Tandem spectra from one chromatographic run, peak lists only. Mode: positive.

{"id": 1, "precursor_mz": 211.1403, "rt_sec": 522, "mz": [86.0885, 87.0913, 98.0522, 109.0939, 154.0649, 155.1450, 165.1256, 166.0889, 168.0945, 211.1406], "y": [16, 5, 3, 3, 4, 3, 4, 4, 2, 100]}

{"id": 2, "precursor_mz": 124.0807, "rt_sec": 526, "mz": [83.0548, 107.0514, 116.9679, 124.0810], "y": [4, 2, 4, 100]}

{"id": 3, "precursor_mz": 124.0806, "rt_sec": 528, "mz": [106.0674, 107.0519, 108.0743, 124.0798], "y": [2, 3, 2, 100]}

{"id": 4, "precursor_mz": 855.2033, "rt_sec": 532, "mz": [223.0596, 225.0402, 299.0638, 300.0577, 355.0656, 356.0703, 371.0987, 372.1018, 373.0950, 855.2031], "y": [13, 17, 17, 12, 18, 23, 28, 18, 13, 100]}

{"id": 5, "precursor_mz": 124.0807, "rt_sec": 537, "mz": [106.0695, 122.0909, 124.0808], "y": [10, 6, 100]}

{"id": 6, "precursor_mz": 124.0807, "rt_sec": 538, "mz": [83.0487, 106.0597, 107.0682, 124.0808], "y": [8, 5, 9, 100]}

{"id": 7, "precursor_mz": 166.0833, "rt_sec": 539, "mz": [91.0444, 98.9066, 120.0745, 123.0823, 124.0806, 125.0805, 128.9509, 148.0839], "y": [16, 5, 100, 17, 31, 11, 8, 15]}

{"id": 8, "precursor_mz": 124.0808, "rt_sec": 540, "mz": [80.0475, 83.0465, 106.0669, 124.0804], "y": [5, 12, 7, 100]}

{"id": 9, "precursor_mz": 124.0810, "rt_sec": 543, "mz": [80.0480, 124.0803], "y": [4, 100]}

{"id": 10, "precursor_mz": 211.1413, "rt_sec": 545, "mz": [86.0513, 86.0877, 95.0787, 98.0596, 114.0847, 154.0687, 166.1150, 195.1404, 211.1427], "y": [9, 28, 9, 10, 11, 5, 6, 9, 100]}

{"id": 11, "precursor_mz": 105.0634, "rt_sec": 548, "mz": [79.0463, 88.0658, 105.0630], "y": [6, 3, 100]}

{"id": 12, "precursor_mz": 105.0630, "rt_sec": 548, "mz": [79.0449, 103.0500, 105.0619], "y": [6, 5, 100]}

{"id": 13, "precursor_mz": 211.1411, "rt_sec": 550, "mz": [84.0365, 86.0888, 98.0573, 110.0640, 114.0863, 123.0757, 168.0667, 185.1015, 211.1402], "y": [6, 21, 6, 4, 7, 5, 7, 6, 100]}

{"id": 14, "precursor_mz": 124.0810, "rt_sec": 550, "mz": [83.0543, 106.0656, 124.0808], "y": [5, 13, 100]}

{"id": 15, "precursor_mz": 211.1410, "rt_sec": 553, "mz": [86.0896, 98.0545, 107.0666, 123.0768, 126.0691, 135.1097, 138.1246, 152.0808, 178.1313, 211.1408], "y": [17, 9, 7, 7, 7, 6, 16, 5, 7, 100]}

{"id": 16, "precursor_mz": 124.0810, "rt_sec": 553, "mz": [83.0527, 105.0675, 106.0614, 108.0385, 124.0807], "y": [3, 5, 5, 5, 100]}

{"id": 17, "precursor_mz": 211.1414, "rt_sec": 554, "mz": [86.0914, 87.0931, 98.0594, 114.0834, 139.0798, 140.0689, 154.0669, 155.1521, 168.0612, 211.1428], "y": [7, 7, 7, 9, 7, 6, 6, 6, 5, 100]}

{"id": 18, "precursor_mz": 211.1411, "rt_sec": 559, "mz": [86.0489, 86.0882, 96.0686, 98.0536, 136.1201, 138.1192, 170.1939, 183.1475, 195.1340, 211.1412], "y": [7, 6, 6, 5, 11, 10, 5, 6, 5, 100]}

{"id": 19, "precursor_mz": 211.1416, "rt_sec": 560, "mz": [83.0422, 84.0350, 86.0874, 114.0824, 121.0915, 138.1345, 154.0682, 168.0753, 184.1346, 211.1440], "y": [21, 15, 27, 16, 12, 10, 20, 10, 12, 100]}

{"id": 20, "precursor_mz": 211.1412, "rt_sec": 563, "mz": [86.0882, 98.0536, 109.0947, 114.0829, 137.0647, 138.1251, 141.0885, 152.0833, 183.1414, 211.1422], "y": [28, 6, 6, 6, 6, 8, 5, 5, 13, 100]}

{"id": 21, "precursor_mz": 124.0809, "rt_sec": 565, "mz": [106.0679, 124.0809], "y": [6, 100]}

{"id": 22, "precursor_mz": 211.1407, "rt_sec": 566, "mz": [86.0914, 96.0369, 98.0524, 109.0945, 114.0857, 153.0719, 153.1358, 183.1418, 185.1160, 211.1431], "y": [8, 9, 11, 9, 8, 8, 6, 10, 8, 100]}

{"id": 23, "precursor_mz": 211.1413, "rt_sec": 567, "mz": [87.0872, 98.0634, 114.1198, 137.0933, 140.1343, 153.0653, 167.1211, 183.1448, 211.1384], "y": [10, 16, 9, 11, 13, 14, 5, 15, 100]}

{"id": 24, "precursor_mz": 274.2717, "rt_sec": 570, "mz": [107.9615, 172.1114, 190.8971, 217.1046, 230.2722, 232.8474, 256.2596, 272.2187, 274.2707], "y": [9, 7, 6, 7, 6, 6, 8, 4, 100]}

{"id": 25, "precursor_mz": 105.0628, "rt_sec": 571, "mz": [77.0271, 79.0425, 103.0466, 105.0625], "y": [5, 8, 23, 100]}

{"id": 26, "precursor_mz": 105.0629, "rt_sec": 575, "mz": [77.0123, 79.0445, 95.0419, 103.0463, 105.0636], "y": [5, 16, 6, 8, 100]}

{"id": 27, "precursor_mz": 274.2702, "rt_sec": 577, "mz": [116.1357, 143.9698, 152.1658, 180.0827, 210.8753, 214.2538, 215.0966, 256.2618, 272.1186, 274.2727], "y": [8, 9, 13, 7, 12, 10, 8, 5, 7, 100]}

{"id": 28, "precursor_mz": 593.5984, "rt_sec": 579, "mz": [309.3229, 310.3094, 311.3115, 327.3354, 328.3391, 593.5959], "y": [30, 100, 22, 50, 11, 49]}

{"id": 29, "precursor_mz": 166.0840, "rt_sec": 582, "mz": [91.0463, 114.9447, 120.0745, 123.0872, 124.0813, 124.1078, 135.0898, 139.1179, 149.0534, 166.0878], "y": [10, 7, 100, 9, 19, 6, 8, 9, 16, 52]}

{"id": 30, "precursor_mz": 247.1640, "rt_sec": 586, "mz": [107.9590, 124.0829, 135.0686, 148.0709, 178.9686, 191.1121, 206.1422, 219.1293, 247.1675], "y": [7, 100, 9, 8, 7, 4, 12, 19, 7]}

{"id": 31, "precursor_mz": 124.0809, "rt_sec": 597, "mz": [83.0504, 100.9427, 106.0674, 109.0692, 124.0812], "y": [1, 2, 2, 2, 100]}

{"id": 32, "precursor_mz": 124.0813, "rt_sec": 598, "mz": [83.0551, 97.0689, 105.0592, 106.0626, 107.0488, 124.0806], "y": [1, 1, 1, 2, 1, 100]}

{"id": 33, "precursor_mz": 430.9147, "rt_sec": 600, "mz": [86.0134, 90.9692, 158.9602, 162.9999, 175.0237, 226.9103, 226.9486, 252.8724, 264.1603, 429.2920], "y": [5, 51, 61, 5, 4, 5, 100, 4, 4, 6]}

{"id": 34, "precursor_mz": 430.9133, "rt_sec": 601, "mz": [90.9693, 140.9837, 158.9593, 159.9689, 161.0656, 162.0478, 163.0033, 226.9489], "y": [55, 4, 31, 4, 3, 5, 4, 100]}

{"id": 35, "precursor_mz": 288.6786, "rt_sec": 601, "mz": [83.0518, 86.0874, 110.0645, 111.0668, 116.0644, 149.1086, 161.1057, 223.1530, 224.1632, 251.1490], "y": [4, 9, 100, 8, 61, 4, 11, 33, 9, 40]}

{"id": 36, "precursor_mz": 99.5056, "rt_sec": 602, "mz": [78.9903, 86.9966, 87.9967, 88.9964, 96.0039, 97.0024, 98.0001], "y": [6, 20, 39, 5, 17, 100, 23]}

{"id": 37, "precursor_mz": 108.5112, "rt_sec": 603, "mz": [77.9908, 85.9987, 86.9965, 87.9965, 95.0050, 96.0020, 97.0026, 105.0076, 106.0085], "y": [7, 8, 100, 3, 12, 80, 10, 15, 7]}

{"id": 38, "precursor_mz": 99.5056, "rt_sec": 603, "mz": [86.9965, 87.9968, 88.9943, 90.9400, 96.0022, 97.0029, 97.9999], "y": [54, 35, 10, 7, 52, 100, 17]}

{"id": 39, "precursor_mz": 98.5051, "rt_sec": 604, "mz": [77.9893, 85.9972, 86.9968, 87.9960, 90.9413, 96.0022, 97.0019], "y": [3, 4, 100, 9, 4, 81, 28]}

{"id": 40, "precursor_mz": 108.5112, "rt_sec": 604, "mz": [77.9905, 85.9982, 86.9964, 95.0059, 96.0023, 105.0101], "y": [10, 11, 100, 6, 71, 9]}

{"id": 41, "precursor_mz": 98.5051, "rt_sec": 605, "mz": [77.9907, 85.9986, 86.9966, 87.9973, 90.9387, 96.0019, 97.0029], "y": [6, 7, 100, 6, 5, 98, 22]}

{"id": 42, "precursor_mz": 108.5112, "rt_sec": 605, "mz": [77.9902, 85.9986, 86.9966, 95.0057, 96.0019, 98.0061, 105.0074], "y": [6, 9, 100, 6, 74, 3, 8]}

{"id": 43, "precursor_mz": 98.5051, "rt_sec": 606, "mz": [77.9903, 85.9991, 86.9966, 90.9398, 95.0072, 96.0022, 97.0033], "y": [6, 3, 100, 5, 6, 84, 8]}

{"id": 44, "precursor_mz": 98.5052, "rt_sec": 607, "mz": [77.9913, 85.9994, 86.9967, 87.9968, 90.9407, 95.0051, 96.0022, 97.0031], "y": [7, 5, 94, 6, 5, 6, 100, 3]}

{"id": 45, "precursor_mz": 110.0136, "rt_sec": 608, "mz": [77.9901, 85.9986, 86.9965, 96.0023, 97.0019, 99.0059, 105.0075, 106.0088], "y": [9, 5, 100, 72, 3, 4, 8, 3]}

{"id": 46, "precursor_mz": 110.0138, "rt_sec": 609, "mz": [77.9916, 85.9985, 86.9966, 96.0022, 97.0038, 99.0062, 99.9401, 105.0077], "y": [8, 6, 100, 69, 5, 9, 3, 9]}

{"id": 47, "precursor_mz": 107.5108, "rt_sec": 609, "mz": [76.9935, 84.0141, 84.9952, 85.9987, 86.9954, 88.9236, 95.0031, 96.0001, 97.0012, 99.0054], "y": [10, 8, 10, 100, 41, 8, 32, 10, 10, 12]}

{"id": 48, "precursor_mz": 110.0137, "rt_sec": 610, "mz": [77.9906, 85.9990, 86.9966, 95.0040, 96.0022, 97.0034, 99.0056, 105.0076], "y": [8, 5, 100, 4, 67, 4, 4, 7]}

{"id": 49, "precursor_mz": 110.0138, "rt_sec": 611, "mz": [77.9911, 85.9989, 86.9965, 95.0046, 96.0028, 99.0067, 105.0077], "y": [9, 5, 100, 5, 79, 8, 9]}

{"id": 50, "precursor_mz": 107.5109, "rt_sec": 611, "mz": [79.0479, 86.0000, 86.9988, 88.9238, 95.0028, 96.0011, 97.0034, 97.9489, 98.9982, 104.0157], "y": [12, 100, 42, 15, 62, 22, 12, 14, 15, 12]}

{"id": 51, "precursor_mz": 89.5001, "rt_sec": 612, "mz": [77.9911, 86.0004, 86.9962, 87.9987], "y": [5, 9, 100, 4]}

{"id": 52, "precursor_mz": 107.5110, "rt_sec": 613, "mz": [75.0004, 76.9943, 77.9912, 85.9987, 88.9253, 90.9431, 95.0037, 96.0020, 97.0022, 97.9495], "y": [12, 9, 11, 87, 16, 7, 100, 32, 6, 7]}

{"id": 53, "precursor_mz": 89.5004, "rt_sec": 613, "mz": [77.9869, 85.9985, 86.9962], "y": [5, 8, 100]}

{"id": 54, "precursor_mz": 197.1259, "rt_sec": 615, "mz": [124.1046, 137.0681, 139.9343, 140.9462, 157.9917, 159.9677, 169.1336, 172.9379, 190.9836, 197.1239], "y": [15, 10, 8, 21, 8, 8, 14, 12, 15, 100]}

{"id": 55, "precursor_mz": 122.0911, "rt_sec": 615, "mz": [79.0490, 81.0269, 98.0175, 99.9402, 105.0633, 108.9489, 113.9584, 115.9348, 117.9524, 122.0949], "y": [11, 7, 8, 7, 100, 7, 9, 10, 8, 23]}

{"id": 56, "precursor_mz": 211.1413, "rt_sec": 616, "mz": [86.0872, 125.9688, 143.9898, 149.9377, 163.9609, 167.1019, 180.0884, 183.1469, 194.1181, 211.1426], "y": [12, 7, 8, 6, 6, 5, 4, 7, 7, 100]}

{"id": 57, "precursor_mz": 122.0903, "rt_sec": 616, "mz": [90.9319, 99.9410, 105.0628, 108.0206, 108.9517, 113.9580, 115.9375, 117.9515, 119.0150, 122.0926], "y": [4, 19, 100, 9, 14, 24, 10, 9, 5, 20]}

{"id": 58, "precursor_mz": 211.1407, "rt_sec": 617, "mz": [86.0868, 98.0534, 154.0662, 162.8934, 166.1256, 168.9407, 193.1149, 194.1029, 196.1167, 211.1396], "y": [12, 5, 11, 4, 8, 5, 6, 5, 6, 100]}

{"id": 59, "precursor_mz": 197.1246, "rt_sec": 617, "mz": [101.9344, 113.9330, 124.1052, 143.0547, 146.9533, 153.1302, 154.0692, 158.9549, 172.9746, 197.1252], "y": [8, 13, 14, 7, 9, 8, 15, 13, 7, 100]}

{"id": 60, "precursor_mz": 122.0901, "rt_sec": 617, "mz": [80.9804, 88.0134, 99.9404, 100.9357, 105.0629, 108.9456, 109.9373, 111.9660, 117.9491, 122.0908], "y": [9, 8, 15, 15, 100, 14, 8, 9, 16, 23]}

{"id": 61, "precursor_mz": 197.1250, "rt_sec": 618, "mz": [118.9387, 120.9451, 124.1091, 128.9458, 154.0669, 169.1278, 170.9126, 178.9844, 192.1808, 197.1248], "y": [5, 7, 9, 10, 14, 5, 5, 6, 6, 100]}

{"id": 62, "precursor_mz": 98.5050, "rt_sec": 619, "mz": [77.9901, 85.9975, 86.9965, 88.9447, 90.9394, 95.0044, 96.0018], "y": [8, 11, 100, 8, 4, 14, 57]}

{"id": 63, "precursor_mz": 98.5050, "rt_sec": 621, "mz": [77.9893, 85.9975, 86.9965, 90.9395, 96.0033, 96.0984], "y": [17, 9, 100, 15, 80, 4]}

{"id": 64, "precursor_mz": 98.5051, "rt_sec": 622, "mz": [81.9900, 82.9887, 86.9681, 86.9960, 90.9385, 96.0025, 96.1169, 96.9786], "y": [11, 8, 7, 57, 32, 100, 4, 9]}

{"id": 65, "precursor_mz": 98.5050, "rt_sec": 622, "mz": [77.9894, 85.9969, 86.9962, 87.9956, 94.9993, 96.0016], "y": [15, 7, 100, 10, 3, 71]}

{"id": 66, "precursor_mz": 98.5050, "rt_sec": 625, "mz": [77.9876, 86.9613, 86.9965, 96.0019], "y": [11, 8, 100, 72]}

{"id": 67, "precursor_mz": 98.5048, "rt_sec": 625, "mz": [82.9852, 86.9969, 90.9406, 93.1188, 96.0006], "y": [12, 100, 16, 14, 76]}

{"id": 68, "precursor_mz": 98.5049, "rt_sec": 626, "mz": [76.9916, 77.9893, 82.9875, 86.9976, 87.0646, 90.9408, 96.0014], "y": [12, 11, 9, 80, 13, 16, 100]}

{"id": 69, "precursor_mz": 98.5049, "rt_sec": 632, "mz": [85.9978, 86.9958, 96.0028, 97.0034], "y": [11, 100, 48, 11]}

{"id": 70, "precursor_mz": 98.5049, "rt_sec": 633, "mz": [86.9962, 87.5000, 93.9931, 96.0024, 98.5044], "y": [100, 9, 6, 91, 26]}

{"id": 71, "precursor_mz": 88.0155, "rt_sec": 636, "mz": [86.9967, 87.0495, 88.0606], "y": [100, 17, 12]}

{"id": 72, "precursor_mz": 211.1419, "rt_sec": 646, "mz": [86.0884, 98.0529, 110.0656, 114.0852, 125.9681, 154.0692, 168.9068, 183.1476, 194.1188, 211.1411], "y": [16, 3, 3, 2, 3, 6, 3, 6, 3, 100]}

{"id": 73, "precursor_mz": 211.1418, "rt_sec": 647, "mz": [84.9523, 86.0889, 120.0761, 155.0778, 155.1598, 175.9460, 183.1485, 186.9518, 189.9968, 211.1425], "y": [8, 6, 2, 2, 2, 3, 16, 2, 2, 100]}

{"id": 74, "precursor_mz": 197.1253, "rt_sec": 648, "mz": [98.0540, 106.9818, 124.1054, 128.9451, 141.1272, 144.9592, 148.9545, 154.0697, 169.1296, 197.1257], "y": [12, 6, 14, 8, 8, 7, 10, 10, 7, 100]}

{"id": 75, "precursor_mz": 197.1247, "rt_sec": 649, "mz": [82.0612, 113.0542, 124.1042, 154.0687, 155.0701, 155.9692, 167.9848, 169.1309, 195.1084, 197.1257], "y": [5, 8, 9, 19, 8, 5, 5, 11, 5, 100]}

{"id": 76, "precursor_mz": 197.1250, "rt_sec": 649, "mz": [98.0525, 124.9971, 141.0938, 144.9628, 154.0679, 169.1302, 173.0131, 174.9630, 179.1039, 197.1250], "y": [7, 4, 4, 6, 5, 12, 3, 4, 3, 100]}

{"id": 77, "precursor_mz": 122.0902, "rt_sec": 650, "mz": [77.0259, 79.0409, 98.9873, 100.9966, 103.9972, 104.0513, 105.0266, 105.0615, 109.0217, 122.0916], "y": [6, 6, 6, 4, 4, 6, 7, 100, 5, 25]}

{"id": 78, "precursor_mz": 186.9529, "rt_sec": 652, "mz": [90.9407, 105.9288, 136.9471, 146.9579, 153.9574, 159.9637, 163.0545, 163.9347, 163.9609, 181.9463], "y": [22, 18, 37, 37, 19, 33, 17, 100, 15, 55]}

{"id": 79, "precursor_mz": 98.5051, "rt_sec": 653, "mz": [86.9957, 90.0081, 95.8657, 96.0011], "y": [78, 15, 5, 100]}

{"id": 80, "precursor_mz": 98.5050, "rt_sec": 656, "mz": [86.0018, 86.9974, 87.0955, 88.0158, 90.9413, 95.0112, 95.9998], "y": [13, 100, 16, 15, 11, 15, 58]}

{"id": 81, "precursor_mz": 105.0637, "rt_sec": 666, "mz": [79.0451, 103.0471, 105.0631], "y": [9, 13, 100]}

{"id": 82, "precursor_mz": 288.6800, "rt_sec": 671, "mz": [86.0883, 110.0653, 116.0656, 123.0531, 178.1300, 221.0279, 223.1531, 224.1509, 251.1497, 252.1579], "y": [13, 100, 54, 5, 16, 5, 28, 6, 25, 9]}

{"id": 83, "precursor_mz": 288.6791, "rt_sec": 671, "mz": [86.0896, 110.0657, 116.0651, 117.0686, 122.0710, 178.1313, 206.1244, 223.1549, 251.1507, 252.1474], "y": [23, 92, 100, 6, 5, 22, 8, 36, 47, 8]}

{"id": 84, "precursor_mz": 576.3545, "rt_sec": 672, "mz": [110.0652, 178.1301, 183.1445, 211.1448, 223.1529, 251.1506, 252.1475, 326.2101, 461.2810, 576.3552], "y": [33, 24, 13, 29, 45, 61, 13, 64, 21, 100]}

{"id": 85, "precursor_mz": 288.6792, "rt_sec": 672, "mz": [86.0886, 110.0645, 113.0570, 116.0656, 131.0000, 132.9574, 183.1456, 223.1561, 250.1005, 251.1503], "y": [48, 100, 8, 92, 7, 7, 8, 26, 7, 42]}

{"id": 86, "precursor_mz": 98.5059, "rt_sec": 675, "mz": [77.9909, 86.9955, 96.0032], "y": [13, 100, 51]}

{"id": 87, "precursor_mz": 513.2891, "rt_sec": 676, "mz": [84.0372, 171.1463, 181.0949, 199.1460, 245.1152, 246.1158, 300.0089, 359.1961, 368.1865, 505.0052], "y": [22, 38, 16, 22, 100, 16, 16, 16, 16, 17]}

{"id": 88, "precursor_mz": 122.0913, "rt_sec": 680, "mz": [79.0462, 103.0471, 105.0635, 106.0688, 122.0914], "y": [20, 4, 100, 5, 20]}

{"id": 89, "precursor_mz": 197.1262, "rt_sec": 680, "mz": [115.9498, 124.1163, 129.9360, 141.1323, 153.1305, 154.0689, 172.9779, 172.9991, 175.9588, 197.1284], "y": [9, 9, 10, 6, 9, 14, 6, 5, 6, 100]}

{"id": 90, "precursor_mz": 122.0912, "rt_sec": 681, "mz": [79.0459, 105.0431, 105.0641, 117.9492, 122.0917], "y": [5, 4, 100, 3, 24]}

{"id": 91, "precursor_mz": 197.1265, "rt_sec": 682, "mz": [81.0625, 100.0742, 101.0740, 120.0417, 141.1303, 153.0555, 154.0646, 164.9809, 169.1328, 197.1290], "y": [7, 11, 8, 11, 9, 10, 7, 7, 28, 100]}

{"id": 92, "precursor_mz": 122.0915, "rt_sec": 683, "mz": [84.9536, 97.9452, 105.0629, 106.0675, 122.0921], "y": [3, 4, 100, 3, 14]}

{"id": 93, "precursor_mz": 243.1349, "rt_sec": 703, "mz": [86.0849, 87.9972, 97.0231, 98.0549, 114.9503, 120.0756, 132.9637, 207.1794, 234.9806, 243.1312], "y": [7, 5, 8, 9, 5, 7, 7, 13, 9, 100]}

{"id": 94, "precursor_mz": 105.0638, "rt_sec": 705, "mz": [77.0279, 79.0459, 103.0491, 103.0729, 105.0637], "y": [7, 14, 5, 12, 100]}

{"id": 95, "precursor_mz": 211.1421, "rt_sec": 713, "mz": [86.0886, 97.0595, 155.1447, 177.0801, 182.0823, 183.1514, 211.1441], "y": [22, 10, 7, 7, 6, 8, 100]}

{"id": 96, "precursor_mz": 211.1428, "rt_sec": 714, "mz": [86.0916, 138.1375, 183.1451, 209.1326, 211.1411], "y": [11, 10, 13, 5, 100]}

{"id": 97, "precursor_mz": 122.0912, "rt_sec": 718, "mz": [103.0446, 104.8646, 105.0631, 106.0667, 122.0921], "y": [6, 6, 100, 18, 36]}

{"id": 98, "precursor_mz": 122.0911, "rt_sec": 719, "mz": [103.0467, 105.0632, 122.0925], "y": [12, 100, 15]}

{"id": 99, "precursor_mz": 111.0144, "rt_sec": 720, "mz": [87.0021, 87.9998, 96.0060, 97.0024, 97.9992, 99.0047, 99.9375, 100.0008, 106.0068, 109.0126], "y": [13, 61, 13, 100, 13, 21, 8, 13, 11, 22]}

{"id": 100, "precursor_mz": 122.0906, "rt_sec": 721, "mz": [105.0623, 106.0661, 122.0934], "y": [100, 5, 41]}

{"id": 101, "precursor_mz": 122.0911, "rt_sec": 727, "mz": [95.0473, 103.0457, 104.9893, 105.0639, 106.0665, 122.0924], "y": [11, 9, 10, 100, 7, 20]}

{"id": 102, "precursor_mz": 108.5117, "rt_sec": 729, "mz": [85.9997, 86.9965, 87.9970, 89.9945, 96.0038, 96.1207, 99.9396, 105.0028, 106.0067], "y": [19, 100, 6, 12, 90, 17, 12, 9, 9]}

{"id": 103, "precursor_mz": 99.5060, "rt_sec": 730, "mz": [78.9894, 82.9905, 86.9974, 87.9968, 88.9931, 91.9421, 96.0025, 97.0025, 97.9996], "y": [8, 7, 67, 43, 7, 8, 37, 100, 14]}

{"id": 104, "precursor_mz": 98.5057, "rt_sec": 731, "mz": [86.9971, 88.0009, 95.0018, 96.0022, 97.0035], "y": [67, 14, 8, 100, 40]}

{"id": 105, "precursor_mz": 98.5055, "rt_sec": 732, "mz": [85.9992, 86.9974, 87.9964, 89.0015, 90.9416, 96.0031, 97.0032], "y": [7, 69, 10, 5, 14, 100, 10]}

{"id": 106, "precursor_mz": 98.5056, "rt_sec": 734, "mz": [77.9888, 85.9981, 86.9965, 87.9925, 90.9416, 95.0040, 96.0025, 97.0000], "y": [10, 5, 99, 6, 6, 6, 100, 3]}

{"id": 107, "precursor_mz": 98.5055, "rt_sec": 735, "mz": [77.9919, 86.9966, 87.0287, 90.9425, 95.0036, 96.0024, 97.0029], "y": [9, 100, 4, 14, 6, 61, 4]}

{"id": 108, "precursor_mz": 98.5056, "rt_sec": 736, "mz": [83.9923, 85.9982, 86.9975, 90.9413, 96.0020, 97.0037], "y": [3, 10, 100, 11, 65, 16]}

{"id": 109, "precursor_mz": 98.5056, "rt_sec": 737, "mz": [77.9917, 86.9972, 87.9949, 90.9430, 95.0035, 96.0029, 97.0014], "y": [8, 100, 3, 6, 4, 87, 9]}

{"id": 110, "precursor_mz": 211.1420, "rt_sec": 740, "mz": [84.9517, 86.0867, 107.0006, 119.0833, 125.9777, 131.9237, 139.1142, 154.0678, 164.0021, 211.1438], "y": [15, 21, 16, 13, 12, 17, 13, 27, 11, 100]}

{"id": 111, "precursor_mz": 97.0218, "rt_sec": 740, "mz": [85.9938, 86.9976, 87.0461, 94.0057], "y": [6, 100, 10, 5]}

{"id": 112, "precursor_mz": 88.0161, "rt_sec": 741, "mz": [82.9879, 88.0165], "y": [97, 100]}

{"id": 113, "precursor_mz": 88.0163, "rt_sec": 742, "mz": [77.9899, 79.0084], "y": [100, 72]}

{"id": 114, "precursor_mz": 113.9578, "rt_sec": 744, "mz": [80.9897, 89.9457, 90.9410, 99.0008, 100.9253, 100.9367, 107.9472, 108.0040, 108.9500, 113.9591], "y": [8, 6, 100, 4, 4, 8, 5, 7, 14, 60]}

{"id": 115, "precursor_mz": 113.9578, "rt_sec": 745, "mz": [74.9240, 89.9384, 90.9409, 98.9993, 100.9363, 108.0038, 108.9525, 113.9590], "y": [6, 6, 96, 6, 21, 8, 25, 100]}

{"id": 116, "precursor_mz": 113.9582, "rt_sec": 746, "mz": [84.9580, 90.9414, 96.0030, 98.9996, 100.9355, 101.9351, 108.9541, 113.9585], "y": [9, 100, 6, 8, 19, 7, 19, 99]}

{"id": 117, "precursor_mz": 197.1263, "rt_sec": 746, "mz": [81.0639, 98.0534, 116.9910, 131.9471, 145.0019, 153.0604, 156.9760, 169.1302, 173.0543, 197.1277], "y": [13, 10, 11, 14, 8, 16, 10, 19, 11, 100]}

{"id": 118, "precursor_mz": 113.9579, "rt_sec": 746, "mz": [86.0525, 89.9455, 90.9121, 90.9402, 96.0055, 96.0383, 98.9996, 100.9364, 108.9507, 113.9580], "y": [5, 6, 8, 59, 12, 8, 6, 11, 41, 100]}

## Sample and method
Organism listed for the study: Homo sapiens
MS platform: maXis
Sample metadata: material: culture supernatant; method: C18 reverse phase, positive ESI, maXis Impact HD; medium: tryptic soy broth; extract: SPE, 100% methanol elution; setting: aerobic; strain: Streptococcus vestibularis F0396
Study: HMP cultures full set
Repository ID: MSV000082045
